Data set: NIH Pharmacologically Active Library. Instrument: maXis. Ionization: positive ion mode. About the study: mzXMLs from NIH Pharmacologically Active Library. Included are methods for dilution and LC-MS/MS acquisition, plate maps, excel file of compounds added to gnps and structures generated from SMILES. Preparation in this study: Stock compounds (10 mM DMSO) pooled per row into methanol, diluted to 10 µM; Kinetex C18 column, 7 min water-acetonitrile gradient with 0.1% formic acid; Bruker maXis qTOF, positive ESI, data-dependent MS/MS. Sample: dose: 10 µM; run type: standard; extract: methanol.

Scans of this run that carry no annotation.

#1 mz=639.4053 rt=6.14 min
113.0514 = 6; 132.0751 = 6; 185.8854 = 5; 199.0954 = 5; 215.0846 = 5; 269.2162 = 5; 272.1569 = 5; 277.9269 = 5; 287.1490 = 6; 289.1677 = 5; 302.1360 = 5; 327.2553 = 6; 463.3572 = 7; 485.8342 = 6; 553.2996 = 5; 620.5883 = 5; 626.6423 = 5; 639.4086 = 100

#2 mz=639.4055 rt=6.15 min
110.9067 = 5; 111.0409 = 7; 171.0650 = 5; 199.0892 = 4; 201.0710 = 5; 261.0414 = 5; 287.1401 = 4; 302.1490 = 4; 361.1871 = 6; 365.1287 = 7; 368.9745 = 4; 441.7347 = 4; 446.1634 = 5; 507.1523 = 5; 553.3043 = 17; 554.2955 = 7; 567.3011 = 5; 639.4036 = 100

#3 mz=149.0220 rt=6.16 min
107.0647 = 39; 120.0836 = 48; 121.0299 = 23; 121.0869 = 32; 124.9679 = 40; 132.0752 = 55; 133.9668 = 36; 149.0236 = 100

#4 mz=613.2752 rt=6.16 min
99.0148 = 16; 158.9673 = 17; 165.0933 = 19; 167.1096 = 20; 197.0748 = 27; 277.1676 = 16; 285.9680 = 18; 301.1403 = 66; 308.0970 = 17; 318.1235 = 22; 335.1187 = 100; 337.1160 = 17; 338.0916 = 19; 338.1282 = 17; 352.1942 = 17; 361.1859 = 19; 431.9793 = 17; 611.3480 = 23

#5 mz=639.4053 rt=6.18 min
98.0354 = 3; 106.8919 = 3; 113.8693 = 3; 186.0898 = 3; 199.0933 = 3; 202.0856 = 4; 248.0590 = 3; 279.0542 = 4; 287.1493 = 6; 297.0621 = 4; 301.1384 = 6; 306.1264 = 3; 361.1871 = 8; 363.1046 = 4; 419.2097 = 4; 553.2993 = 9; 567.2896 = 3; 639.4044 = 100

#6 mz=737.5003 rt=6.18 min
229.0698 = 11; 231.0654 = 12; 247.9524 = 13; 285.7898 = 10; 286.2072 = 10; 302.1346 = 11; 303.1734 = 11; 319.1615 = 11; 365.0320 = 15; 397.8373 = 12; 429.0103 = 10; 520.8570 = 11; 550.8301 = 11; 565.2506 = 11; 648.2814 = 11; 664.9848 = 11; 735.4932 = 11; 737.4949 = 100

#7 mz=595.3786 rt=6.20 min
111.0420 = 3; 127.0374 = 3; 155.0694 = 5; 199.1090 = 5; 216.0820 = 3; 303.1372 = 3; 304.1518 = 3; 315.1860 = 4; 319.1615 = 3; 375.1898 = 3; 380.8988 = 3; 382.1896 = 3; 469.2382 = 3; 501.9708 = 3; 509.2704 = 7; 510.2664 = 5; 523.2831 = 3; 595.3811 = 100

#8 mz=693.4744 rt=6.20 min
134.0913 = 7; 142.1491 = 7; 186.0022 = 7; 279.0631 = 10; 280.1948 = 7; 301.1496 = 7; 312.9690 = 7; 350.9181 = 10; 414.2647 = 8; 419.1774 = 19; 425.7431 = 9; 427.2599 = 7; 449.3646 = 7; 471.8105 = 7; 498.5429 = 8; 571.4001 = 8; 689.3608 = 8; 693.4761 = 100

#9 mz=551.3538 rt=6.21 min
111.0514 = 5; 115.9563 = 5; 129.9383 = 4; 155.0627 = 7; 177.0063 = 5; 186.0793 = 7; 199.0929 = 12; 298.9325 = 4; 299.9313 = 4; 301.1431 = 5; 342.0633 = 5; 425.2176 = 9; 465.2459 = 17; 466.1424 = 4; 466.2466 = 9; 467.2604 = 5; 479.2717 = 6; 551.3535 = 100

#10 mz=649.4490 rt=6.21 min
103.0540 = 3; 113.9542 = 3; 141.0170 = 3; 179.0007 = 4; 253.0653 = 3; 302.1519 = 3; 313.0852 = 3; 331.3696 = 3; 334.7914 = 3; 371.1533 = 3; 372.0550 = 3; 383.7242 = 3; 388.3035 = 4; 454.8537 = 3; 478.7185 = 3; 481.2647 = 3; 526.8522 = 4; 649.4495 = 100

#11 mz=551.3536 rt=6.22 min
111.0416 = 4; 127.0340 = 6; 139.0736 = 4; 156.0801 = 8; 171.0585 = 5; 183.0934 = 4; 186.0831 = 4; 199.0916 = 5; 215.0870 = 7; 287.1431 = 4; 303.1344 = 4; 369.0852 = 3; 401.4499 = 3; 425.2104 = 4; 451.2226 = 4; 465.2413 = 10; 532.4401 = 3; 551.3520 = 100

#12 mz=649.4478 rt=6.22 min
235.0670 = 3; 317.1801 = 3; 325.3030 = 3; 339.1830 = 4; 358.1659 = 3; 407.2493 = 3; 408.9341 = 3; 432.8318 = 3; 455.3288 = 3; 465.1111 = 4; 478.0694 = 3; 481.2476 = 4; 489.2313 = 4; 577.5298 = 4; 591.3976 = 3; 620.5684 = 4; 641.4875 = 3; 649.4464 = 100

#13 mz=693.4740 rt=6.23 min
78.0287 = 37; 114.8525 = 43; 133.0652 = 48; 133.0812 = 40; 158.9622 = 36; 161.8106 = 44; 264.8642 = 34; 301.1461 = 34; 302.0063 = 41; 313.8602 = 34; 413.2643 = 43; 421.2249 = 45; 458.3788 = 51; 461.8887 = 37; 558.6491 = 50; 594.7324 = 39; 667.3319 = 44; 693.4715 = 100

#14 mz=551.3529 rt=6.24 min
111.0402 = 9; 127.0317 = 4; 156.0734 = 7; 171.0600 = 6; 185.0722 = 3; 186.0895 = 3; 199.0913 = 8; 243.1149 = 3; 268.1331 = 3; 303.1346 = 4; 342.9582 = 3; 391.3629 = 3; 425.2167 = 6; 426.2357 = 3; 465.2383 = 11; 479.2595 = 3; 490.8749 = 3; 551.3501 = 100

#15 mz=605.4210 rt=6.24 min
107.9604 = 4; 110.0781 = 2; 136.0737 = 2; 241.8782 = 2; 294.7076 = 2; 317.0561 = 2; 331.2208 = 4; 365.9906 = 2; 415.2372 = 2; 437.2716 = 2; 438.2485 = 2; 444.7937 = 2; 500.2550 = 2; 503.8004 = 2; 534.2605 = 2; 577.5298 = 2; 603.4054 = 2; 605.4214 = 100

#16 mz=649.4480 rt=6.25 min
213.8383 = 18; 234.8779 = 19; 251.1404 = 18; 301.1548 = 20; 315.1902 = 21; 319.1707 = 17; 321.2091 = 16; 321.9301 = 18; 339.1977 = 17; 341.2573 = 17; 354.1804 = 16; 363.9145 = 18; 419.1848 = 21; 432.2150 = 18; 499.8322 = 19; 635.9843 = 21; 647.3842 = 16; 649.4453 = 100

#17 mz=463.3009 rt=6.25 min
107.0853 = 7; 156.0749 = 7; 181.8049 = 8; 186.0794 = 15; 199.0987 = 7; 218.0791 = 7; 222.9148 = 7; 254.9112 = 6; 281.0481 = 8; 329.8276 = 8; 331.8876 = 8; 338.1465 = 7; 371.2067 = 8; 378.1947 = 8; 387.2606 = 7; 408.0169 = 7; 415.6835 = 8; 463.3011 = 100

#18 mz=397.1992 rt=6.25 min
48.0568 = 50; 107.0848 = 47; 108.0866 = 33; 119.0650 = 41; 119.0832 = 100; 120.0880 = 46; 127.0009 = 32; 131.0842 = 39; 145.1018 = 40; 161.0519 = 37; 207.0932 = 33; 210.9232 = 34; 214.9283 = 38; 265.8986 = 37; 315.1967 = 37; 327.0069 = 34; 328.3183 = 34; 358.1508 = 35

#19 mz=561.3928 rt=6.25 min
137.9445 = 4; 263.1599 = 4; 301.1442 = 5; 325.8525 = 4; 331.3548 = 4; 339.0474 = 4; 364.7845 = 4; 379.9861 = 4; 386.9551 = 4; 389.2569 = 3; 393.1931 = 4; 414.1833 = 4; 421.9442 = 4; 460.2092 = 4; 482.7505 = 4; 487.1336 = 4; 559.1950 = 4; 561.3936 = 100

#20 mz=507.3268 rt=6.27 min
127.0363 = 11; 135.0033 = 6; 142.0589 = 6; 155.0674 = 15; 171.0540 = 8; 200.0985 = 9; 215.1182 = 6; 229.0939 = 6; 243.1120 = 6; 281.1785 = 7; 368.0194 = 6; 422.2132 = 7; 435.2289 = 6; 467.3464 = 7; 485.1548 = 7; 495.3260 = 6; 505.3196 = 6; 507.3276 = 100

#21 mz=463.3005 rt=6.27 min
101.0573 = 4; 119.0868 = 4; 147.0893 = 5; 151.8441 = 5; 152.9596 = 4; 171.0696 = 4; 183.2086 = 4; 217.0697 = 4; 232.1134 = 4; 245.1053 = 5; 265.1464 = 5; 279.7019 = 4; 302.2522 = 5; 319.7449 = 4; 338.1723 = 8; 399.1763 = 4; 443.0202 = 4; 463.3000 = 100

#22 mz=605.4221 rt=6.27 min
147.1183 = 18; 149.1338 = 13; 209.9128 = 18; 219.1775 = 14; 279.1063 = 15; 312.1789 = 14; 315.1922 = 100; 316.1960 = 48; 317.9820 = 15; 321.1737 = 17; 350.2361 = 13; 361.7083 = 16; 367.4240 = 13; 379.6567 = 16; 451.4682 = 17; 514.8058 = 14; 523.1535 = 17; 605.4268 = 51

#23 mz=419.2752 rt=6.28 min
107.9688 = 10; 142.0542 = 9; 144.0181 = 10; 167.0376 = 10; 232.1043 = 10; 254.1430 = 10; 268.8736 = 10; 289.1367 = 9; 293.1396 = 15; 293.8985 = 10; 295.1932 = 9; 298.0659 = 10; 341.2723 = 9; 355.1928 = 9; 368.1875 = 12; 374.9053 = 11; 383.0383 = 10; 419.2743 = 100

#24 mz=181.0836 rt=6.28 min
80.9138 = 28; 97.9935 = 34; 107.0470 = 100; 108.0463 = 32; 137.9166 = 30

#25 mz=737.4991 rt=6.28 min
57.9281 = 34; 146.0531 = 21; 180.0701 = 27; 233.1273 = 25; 299.9451 = 21; 368.8255 = 33; 402.8513 = 36; 425.2381 = 28; 434.2868 = 22; 442.2999 = 24; 458.8015 = 24; 474.9328 = 31; 481.8985 = 21; 542.9869 = 24; 635.4428 = 23; 695.8174 = 21; 735.4553 = 27; 737.4896 = 100

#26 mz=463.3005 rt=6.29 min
109.1010 = 7; 140.9556 = 7; 142.0589 = 6; 171.0774 = 7; 174.1264 = 7; 193.8636 = 6; 209.0831 = 6; 253.1508 = 5; 315.2126 = 6; 327.9149 = 6; 329.2390 = 8; 337.1660 = 12; 338.1614 = 7; 339.2090 = 6; 377.1942 = 6; 384.6997 = 6; 409.1922 = 7; 463.3026 = 100

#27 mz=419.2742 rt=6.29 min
117.0538 = 13; 121.0673 = 13; 121.1001 = 12; 130.9819 = 11; 131.0411 = 14; 159.0653 = 10; 160.9865 = 10; 171.0598 = 22; 174.1212 = 14; 200.1070 = 12; 205.1445 = 10; 212.1102 = 11; 290.0181 = 10; 293.1321 = 11; 309.1287 = 12; 311.2952 = 11; 333.1656 = 22; 419.2755 = 100

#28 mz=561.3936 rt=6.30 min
95.0894 = 19; 155.0716 = 20; 178.1256 = 16; 217.9857 = 19; 238.8697 = 26; 307.2174 = 16; 315.1862 = 30; 349.1010 = 19; 362.8714 = 16; 375.1945 = 20; 378.1729 = 18; 381.9212 = 16; 389.9291 = 16; 393.2455 = 16; 503.7384 = 24; 506.8166 = 16; 559.4498 = 16; 561.3962 = 100

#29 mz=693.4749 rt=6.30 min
109.0282 = 16; 151.1410 = 15; 250.1764 = 18; 261.1074 = 13; 327.2016 = 13; 335.1339 = 14; 353.0654 = 13; 361.1748 = 13; 384.7661 = 14; 396.8296 = 16; 403.9787 = 18; 405.1700 = 15; 426.9351 = 16; 495.0117 = 16; 503.7652 = 15; 596.8319 = 13; 648.9152 = 13; 693.4741 = 100

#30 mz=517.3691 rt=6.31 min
132.1417 = 8; 149.0658 = 7; 213.1349 = 6; 233.1397 = 8; 243.1090 = 7; 287.1746 = 7; 334.8937 = 6; 339.1982 = 8; 347.1588 = 7; 349.1913 = 7; 358.8863 = 6; 373.3156 = 7; 417.8296 = 7; 425.0168 = 7; 429.3226 = 6; 499.0589 = 7; 515.3810 = 6; 517.3702 = 100

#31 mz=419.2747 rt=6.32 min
71.0167 = 13; 120.0838 = 25; 129.0618 = 15; 163.0386 = 21; 163.9243 = 17; 171.0671 = 15; 185.1266 = 17; 188.0685 = 14; 215.0600 = 15; 284.8251 = 16; 293.1307 = 29; 295.0738 = 17; 317.2125 = 15; 343.1910 = 21; 379.0367 = 17; 416.2484 = 17; 417.2480 = 16; 419.2776 = 100

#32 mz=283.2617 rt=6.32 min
118.9132 = 44; 119.0869 = 51; 145.0207 = 48; 155.0692 = 38; 159.1030 = 41; 170.9682 = 34; 172.1100 = 36; 181.0786 = 55; 182.0871 = 40; 184.1205 = 50; 185.0833 = 40; 186.1327 = 57; 212.1166 = 41; 225.0301 = 50; 240.1728 = 100; 248.9816 = 45; 257.1506 = 52; 268.1954 = 39

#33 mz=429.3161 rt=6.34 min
134.0661 = 6; 134.1536 = 7; 149.1339 = 9; 156.0051 = 7; 215.1096 = 7; 262.1141 = 7; 282.1742 = 8; 295.1901 = 8; 297.9219 = 8; 303.1702 = 7; 308.6672 = 7; 310.1797 = 7; 311.2915 = 8; 328.8745 = 8; 343.0104 = 8; 368.3597 = 7; 411.1960 = 8; 429.3170 = 100

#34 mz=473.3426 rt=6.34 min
95.0778 = 12; 111.8731 = 12; 115.1024 = 11; 157.0959 = 10; 159.1106 = 11; 173.1273 = 9; 224.1591 = 9; 239.0329 = 12; 309.1289 = 9; 315.7922 = 11; 339.1506 = 12; 344.7784 = 8; 349.1718 = 9; 378.9864 = 10; 410.1835 = 8; 435.1837 = 10; 460.2612 = 11; 473.3432 = 100

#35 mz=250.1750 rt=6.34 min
75.9575 = 5; 104.9602 = 37; 131.9725 = 27; 136.0716 = 62; 147.0750 = 48; 152.0650 = 47; 169.1021 = 26; 174.0977 = 100; 176.9377 = 40; 187.0762 = 42; 201.8651 = 62; 201.9217 = 30; 204.0798 = 58; 233.1154 = 38; 234.9393 = 47; 235.1443 = 50

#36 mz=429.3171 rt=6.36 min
108.9617 = 12; 145.0111 = 13; 145.0518 = 11; 147.0387 = 13; 156.9013 = 15; 158.0953 = 16; 174.0949 = 17; 248.8245 = 13; 264.8775 = 12; 267.1630 = 12; 293.8270 = 13; 300.1418 = 17; 307.8702 = 17; 322.0948 = 13; 365.2070 = 14; 380.8562 = 15; 393.8378 = 11; 429.3171 = 100

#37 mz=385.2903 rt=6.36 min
116.1061 = 17; 123.1214 = 19; 125.1305 = 18; 128.9827 = 16; 132.9850 = 19; 152.0699 = 16; 179.0034 = 22; 184.1664 = 15; 193.1659 = 17; 207.0877 = 15; 227.0949 = 13; 243.0345 = 21; 302.7959 = 13; 311.2881 = 14; 323.0063 = 17; 367.1838 = 17; 383.2254 = 23; 385.2898 = 100

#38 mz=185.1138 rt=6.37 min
97.9935 = 59; 100.9565 = 36; 124.0596 = 49; 155.0618 = 100; 168.0734 = 39; 170.0714 = 40; 171.0696 = 47; 177.9982 = 11; 183.0821 = 40

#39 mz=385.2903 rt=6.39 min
93.0681 = 30; 102.0925 = 27; 177.1256 = 22; 184.1124 = 25; 216.1178 = 23; 225.0834 = 26; 240.8363 = 21; 249.1511 = 29; 250.1733 = 22; 255.1753 = 24; 272.9195 = 24; 291.8412 = 34; 305.1104 = 23; 324.2165 = 27; 341.1106 = 23; 356.0224 = 23; 369.2462 = 25; 385.2894 = 100

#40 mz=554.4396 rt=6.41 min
80.1012 = 11; 93.1295 = 13; 95.0098 = 13; 102.0883 = 19; 115.0387 = 12; 123.1140 = 34; 128.1003 = 12; 132.9895 = 15; 258.9441 = 10; 283.2621 = 94; 284.2641 = 22; 298.1931 = 12; 335.6917 = 12; 340.3188 = 100; 341.1437 = 13; 341.3199 = 43; 348.2647 = 11; 551.3605 = 16

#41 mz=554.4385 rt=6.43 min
95.0816 = 12; 102.0899 = 33; 110.0928 = 9; 115.0374 = 14; 123.1131 = 17; 148.8811 = 10; 154.8982 = 10; 158.9599 = 12; 254.8860 = 10; 283.2628 = 60; 284.2654 = 17; 329.9508 = 11; 340.1942 = 11; 340.3192 = 100; 341.3260 = 35; 341.3900 = 11; 342.3236 = 18; 344.0800 = 10

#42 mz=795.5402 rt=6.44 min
129.9883 = 8; 186.8964 = 9; 244.1279 = 10; 299.1873 = 7; 332.8531 = 10; 335.2177 = 9; 346.2321 = 8; 367.7637 = 11; 388.0251 = 7; 470.7865 = 9; 529.7206 = 8; 534.4220 = 10; 546.6479 = 8; 581.4402 = 7; 609.4580 = 7; 622.6782 = 7; 779.7055 = 8; 795.5399 = 100

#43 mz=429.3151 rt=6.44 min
95.0894 = 8; 107.9398 = 7; 133.9346 = 6; 145.0494 = 9; 196.0564 = 7; 216.2231 = 6; 223.7598 = 7; 224.8628 = 7; 243.1554 = 8; 251.9141 = 10; 252.1985 = 8; 271.1041 = 9; 324.2667 = 8; 325.2638 = 6; 382.3219 = 6; 392.9771 = 11; 413.2769 = 7; 429.3155 = 100

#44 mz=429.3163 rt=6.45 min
111.1123 = 9; 155.0465 = 8; 172.1126 = 8; 185.0589 = 8; 202.1040 = 10; 226.1183 = 8; 254.9021 = 8; 285.2788 = 11; 294.0695 = 10; 307.8355 = 9; 311.3130 = 9; 348.4098 = 8; 356.2329 = 8; 358.1364 = 8; 374.1776 = 8; 389.2772 = 9; 411.9268 = 10; 429.3181 = 100

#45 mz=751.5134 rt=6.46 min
168.0168 = 4; 224.9286 = 4; 226.9436 = 4; 273.1664 = 3; 373.7696 = 3; 400.1038 = 4; 407.1496 = 4; 459.3223 = 4; 468.0442 = 4; 498.0591 = 5; 543.4930 = 3; 569.3281 = 5; 653.2631 = 4; 693.3649 = 3; 709.3813 = 5; 711.3357 = 5; 711.3808 = 4; 751.5154 = 100

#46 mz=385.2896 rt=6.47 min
116.0997 = 11; 124.1176 = 16; 145.0208 = 13; 208.1260 = 12; 218.1005 = 14; 236.9418 = 14; 247.1947 = 16; 271.1207 = 16; 273.9565 = 11; 291.1278 = 11; 293.1452 = 15; 294.7833 = 11; 313.3004 = 12; 324.0197 = 12; 325.1528 = 13; 338.2495 = 13; 383.2023 = 12; 385.2865 = 100

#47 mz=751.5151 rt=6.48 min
102.0905 = 6; 227.1219 = 6; 243.1555 = 6; 300.9526 = 7; 329.2462 = 6; 340.8974 = 6; 361.8105 = 6; 503.2292 = 6; 540.4529 = 6; 542.7505 = 6; 545.8571 = 6; 600.0406 = 6; 654.3365 = 6; 693.0953 = 6; 709.3870 = 14; 722.2314 = 6; 749.3879 = 6; 751.5129 = 100

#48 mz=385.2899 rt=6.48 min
117.0603 = 18; 124.0818 = 21; 135.1143 = 19; 149.1387 = 16; 187.1441 = 17; 192.0085 = 18; 232.0771 = 21; 253.0178 = 14; 294.1478 = 21; 313.2614 = 15; 316.2064 = 17; 317.2123 = 18; 317.8898 = 17; 330.1642 = 14; 338.0443 = 16; 350.2697 = 21; 382.3258 = 15; 385.2926 = 100

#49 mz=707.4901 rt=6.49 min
189.0578 = 2; 280.2348 = 2; 281.0533 = 2; 324.8907 = 2; 385.2503 = 2; 399.1207 = 2; 401.1035 = 2; 436.8542 = 2; 502.7605 = 2; 519.8764 = 2; 526.2905 = 2; 534.2150 = 2; 621.3975 = 3; 629.9908 = 2; 673.8373 = 2; 674.2663 = 2; 680.6747 = 2; 707.4910 = 100

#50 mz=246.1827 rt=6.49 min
73.8746 = 3; 106.1257 = 3; 119.1520 = 3; 120.0925 = 3; 157.0916 = 5; 183.9395 = 3; 190.1198 = 4; 201.1105 = 6; 203.1264 = 4; 214.1229 = 5; 215.1304 = 12; 216.1367 = 25; 217.1387 = 3; 230.1531 = 100; 231.1596 = 52; 232.1614 = 6; 244.1652 = 3; 246.1839 = 86

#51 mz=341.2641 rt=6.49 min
113.9372 = 29; 130.0632 = 27; 158.0928 = 45; 172.1308 = 26; 176.8899 = 45; 192.9833 = 27; 199.8678 = 37; 223.0755 = 37; 239.1220 = 16; 281.1652 = 34; 283.1277 = 36; 289.0698 = 26; 302.0586 = 30; 315.2020 = 12; 316.1108 = 27; 321.1809 = 28; 341.2642 = 100

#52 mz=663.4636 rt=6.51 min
157.0259 = 2; 309.2054 = 3; 327.0694 = 2; 341.2539 = 2; 344.2165 = 2; 353.1438 = 2; 366.1241 = 2; 370.1876 = 2; 377.1632 = 3; 386.8184 = 2; 390.2356 = 2; 481.2735 = 4; 513.2714 = 2; 516.8807 = 2; 574.6924 = 2; 587.6141 = 2; 608.8045 = 2; 663.4614 = 100

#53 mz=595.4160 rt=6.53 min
86.0140 = 18; 131.0868 = 18; 133.0840 = 19; 173.0592 = 18; 222.1551 = 18; 228.0947 = 18; 265.0203 = 14; 285.8237 = 16; 287.1410 = 15; 301.9758 = 16; 309.2008 = 100; 310.2066 = 27; 310.2463 = 16; 335.3711 = 18; 349.1831 = 15; 443.1631 = 21; 476.8004 = 16; 568.8818 = 15

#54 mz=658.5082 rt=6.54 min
102.0865 = 62; 123.1160 = 56; 184.1611 = 48; 198.0571 = 46; 279.1831 = 48; 301.1359 = 100; 304.8777 = 48; 323.1461 = 49; 323.2284 = 65; 349.1756 = 58; 350.2029 = 55; 352.8301 = 52; 368.3554 = 52; 391.1527 = 55; 401.7059 = 54; 453.8105 = 65; 482.8126 = 51; 522.7308 = 68

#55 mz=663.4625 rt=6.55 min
159.1132 = 7; 168.0039 = 7; 231.1383 = 8; 317.9966 = 6; 347.9012 = 8; 376.3177 = 6; 377.1785 = 8; 405.2604 = 7; 460.8295 = 7; 461.2056 = 8; 481.2542 = 7; 495.2613 = 6; 495.3135 = 9; 531.3947 = 7; 589.4450 = 7; 592.0720 = 7; 654.2303 = 6; 663.4622 = 100

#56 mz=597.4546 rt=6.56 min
89.0606 = 34; 117.0712 = 35; 117.0884 = 33; 121.0324 = 40; 133.0830 = 100; 165.0655 = 36; 184.8885 = 37; 234.1956 = 33; 269.8311 = 37; 280.8669 = 33; 283.9358 = 47; 300.0076 = 32; 309.2000 = 74; 331.2541 = 41; 334.8866 = 41; 377.2449 = 35; 407.2623 = 36; 410.2079 = 33

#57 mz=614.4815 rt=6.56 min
107.9689 = 39; 121.1003 = 35; 133.0850 = 100; 134.0869 = 35; 177.1019 = 38; 224.9108 = 33; 246.9633 = 38; 282.1376 = 46; 300.8148 = 31; 301.1291 = 33; 312.3324 = 33; 328.7231 = 31; 390.9875 = 33; 400.2433 = 32; 415.2552 = 34; 437.2351 = 35; 594.3267 = 32; 612.8983 = 35

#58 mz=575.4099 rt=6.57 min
112.0796 = 2; 128.9457 = 2; 198.8759 = 2; 199.0527 = 2; 256.1621 = 2; 273.8544 = 2; 295.1046 = 2; 305.1559 = 3; 371.9095 = 2; 393.1991 = 2; 394.2054 = 2; 454.0098 = 2; 454.7947 = 2; 498.2457 = 2; 509.2531 = 2; 540.3793 = 2; 572.3813 = 3; 575.4119 = 100

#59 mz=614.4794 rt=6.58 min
133.0857 = 96; 135.0103 = 70; 135.0427 = 94; 140.9581 = 76; 151.0775 = 98; 163.0401 = 93; 194.0994 = 100; 195.0934 = 72; 274.1740 = 72; 327.2307 = 72; 367.2032 = 83; 368.3559 = 72; 372.2935 = 76; 450.9656 = 76; 459.3607 = 74; 470.8128 = 93; 503.8997 = 76; 539.2325 = 74

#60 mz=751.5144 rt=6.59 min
90.0627 = 31; 141.0644 = 28; 309.2060 = 28; 330.8918 = 26; 333.1949 = 38; 409.3133 = 35; 439.0580 = 29; 443.1673 = 37; 446.3155 = 28; 469.1602 = 38; 553.7589 = 34; 656.2987 = 28; 704.9626 = 31; 709.3717 = 74; 710.3903 = 47; 712.3794 = 30; 713.3745 = 29; 751.5215 = 100
